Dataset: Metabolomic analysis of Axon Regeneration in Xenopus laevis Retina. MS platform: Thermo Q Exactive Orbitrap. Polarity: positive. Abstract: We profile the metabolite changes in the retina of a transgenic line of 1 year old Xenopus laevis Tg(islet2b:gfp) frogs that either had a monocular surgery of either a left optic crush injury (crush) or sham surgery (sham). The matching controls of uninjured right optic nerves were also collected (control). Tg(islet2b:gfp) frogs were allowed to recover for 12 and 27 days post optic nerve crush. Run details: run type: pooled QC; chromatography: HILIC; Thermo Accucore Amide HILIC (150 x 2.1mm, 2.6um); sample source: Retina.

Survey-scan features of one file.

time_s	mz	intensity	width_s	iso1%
177	376.3567	3.2e5	3	-
177	111.0555	3.0e5	3	-
177	195.1853	3.0e5	5	-
177	752.5139	2.9e5	4	-
177	220.2057	2.9e5	3	-
177	698.4230	2.9e5	3	-
177	608.3839	2.9e5	4	-
177	146.9802	2.9e5	6	-
177	537.3388	2.8e5	2	-
177	101.1077	2.7e5	6	-
177	268.2109	2.7e5	10	-
177	387.0864	2.7e5	4	-
177	204.1745	2.7e5	3	-
177	314.3410	2.6e5	3	-
177	199.1803	2.6e5	3	-
177	478.2919	2.6e5	6	-
177	122.0965	2.6e5	3	-
177	141.1021	2.5e5	6	-
177	119.0855	2.5e5	4	-
177	330.1993	2.4e5	3	-
177	242.1536	2.3e5	3	-
177	242.2474	2.3e5	4	-
177	270.1845	2.3e5	3	-
177	393.2852	2.3e5	3	-
177	143.1178	2.3e5	3	-
177	132.0032	2.2e5	3	-
177	286.2732	2.2e5	5	-
177	371.0914	2.2e5	8	-
177	481.2610	2.2e5	4	-
177	541.2613	2.2e5	4	-
177	581.3648	2.1e5	5	-
177	495.0896	2.1e5	3	-
177	138.0912	2.0e5	3	-
177	273.0840	2.0e5	6	-
177	336.2365	2.0e5	3	-
177	352.2525	1.9e5	5	-
177	176.1432	1.9e5	4	-
177	421.3165	1.9e5	3	-
177	214.2525	1.9e5	5	-
177	400.3054	1.9e5	2	-
177	368.3514	1.8e5	6	-
177	354.4086	1.8e5	5	-
177	91.0537	1.8e5	4	-
177	165.1384	1.8e5	3	-
177	351.2005	1.7e5	3	-
177	340.3569	1.6e5	6	-
177	342.3724	1.6e5	4	-
177	226.2162	1.6e5	4	-
177	796.5396	1.5e5	6	-
177	786.4747	1.5e5	5	-
177	564.3954	1.5e5	5	-
177	206.1020	1.5e5	6	-
177	268.1693	1.5e5	3	-
177	652.4099	1.5e5	10	-
177	372.2581	1.4e5	5	-
177	408.2439	1.3e5	5	-
177	302.1100	1.3e5	10	-
177	612.3671	1.3e5	3	-
177	329.3154	1.3e5	3	-
177	511.0844	1.2e5	8	-
177	394.3516	1.2e5	4	-
178	251.1850	1.1e6	3	-
178	288.2891	1.1e6	3	19
178	236.1502	1.1e6	4	-
178	230.2475	1.0e6	3	17
178	195.1490	1.0e6	3	-
178	111.0919	9.6e5	4	-
178	82.0531	9.3e5	5	-
178	432.2795	9.1e5	4	21
178	836.5205	9.0e5	6	52
178	198.0975	8.9e5	3	-
178	208.1177	8.4e5	3	-
178	240.1802	8.3e5	4	-
178	175.0015	8.2e5	3	-
178	155.1177	7.2e5	3	-
178	599.3889	7.1e5	4	33
178	838.5368	7.1e5	8	57
178	193.1334	6.3e5	3	-
178	239.1486	6.0e5	3	-
178	144.9820	5.9e5	4	-
178	222.1695	5.6e5	5	-
178	138.0427	5.6e5	3	-
178	210.1349	5.1e5	6	-
178	195.0987	5.0e5	6	-
178	402.3570	4.8e5	6	-
178	250.1042	4.6e5	4	-
178	198.1275	4.1e5	3	-
178	215.1251	3.8e5	6	-
178	764.5208	3.7e5	7	46
178	244.2632	3.7e5	3	-
178	148.0966	3.7e5	3	-
178	291.2158	3.7e5	3	-
178	790.5361	3.5e5	5	-
178	460.2681	3.5e5	6	-
178	155.1540	3.5e5	4	-
178	220.0901	3.4e5	4	-
178	452.2665	3.3e5	4	-
178	250.2007	3.2e5	5	-
178	277.0774	3.1e5	3	-
178	252.1437	3.0e5	6	-
